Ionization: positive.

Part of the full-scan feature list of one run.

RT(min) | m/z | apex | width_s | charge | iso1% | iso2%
5.80 | 184.999 | 5.0e1 | 18 | - | - | -
5.85 | 140.962 | 5.4e1 | 18 | - | - | -
5.90 | 111.026 | 7.0e1 | 8 | - | - | -
6.00 | 113.969 | 4.3e1 | 20 | - | - | -
6.07 | 236.127 | 1.0e3 | 5 | - | - | -
6.07 | 534.074 | 9.6e2 | 5 | 1 | 23 | 54
6.07 | 398.190 | 8.1e2 | 4 | - | - | -
6.07 | 451.106 | 2.3e2 | 5 | - | - | -
6.07 | 218.118 | 1.9e2 | 5 | - | - | -
6.07 | 138.137 | 1.8e2 | 4 | - | - | -
6.07 | 538.072 | 1.4e2 | 4 | - | - | -
6.07 | 325.128 | 1.3e2 | 6 | - | - | -
6.07 | 355.142 | 8.3e1 | 5 | - | - | -
6.07 | 372.015 | 7.7e1 | 7 | - | - | -
6.07 | 414.191 | 6.2e1 | 5 | - | - | -
6.07 | 573.083 | 5.8e1 | 4 | - | - | -
6.07 | 455.119 | 5.6e1 | 4 | - | - | -
6.07 | 337.129 | 5.0e1 | 5 | - | - | -
6.07 | 170.111 | 4.6e1 | 5 | - | - | -
6.07 | 458.119 | 4.5e1 | 5 | - | - | -
6.07 | 364.022 | 4.1e1 | 5 | - | - | -
6.09 | 456.112 | 1.3e2 | 5 | - | - | -
6.09 | 252.126 | 5.1e1 | 5 | - | - | -
6.09 | 234.111 | 3.9e1 | 8 | - | - | -
6.14 | 141.971 | 3.9e1 | 8 | - | - | -
6.16 | 111.026 | 6.9e1 | 5 | - | - | -
6.17 | 336.127 | 7.3e1 | 3 | - | - | -
6.19 | 543.239 | 5.3e1 | 6 | - | - | -
6.22 | 184.997 | 5.3e1 | 13 | - | - | -
6.22 | 137.975 | 5.0e1 | 20 | - | - | -
6.24 | 575.211 | 1.2e2 | 5 | - | - | -
6.27 | 207.080 | 9.9e1 | 10 | - | - | -
6.29 | 186.979 | 5.2e1 | 28 | - | - | -
6.33 | 101.973 | 4.7e1 | 135 | - | - | -
6.41 | 397.066 | 1.3e2 | 5 | - | - | -
6.43 | 543.237 | 7.9e1 | 7 | - | - | -
6.43 | 399.067 | 6.2e1 | 5 | - | - | -
6.43 | 141.004 | 4.6e1 | 8 | - | - | -
6.43 | 161.107 | 4.3e1 | 4 | - | - | -
6.43 | 525.225 | 3.7e1 | 3 | - | - | -
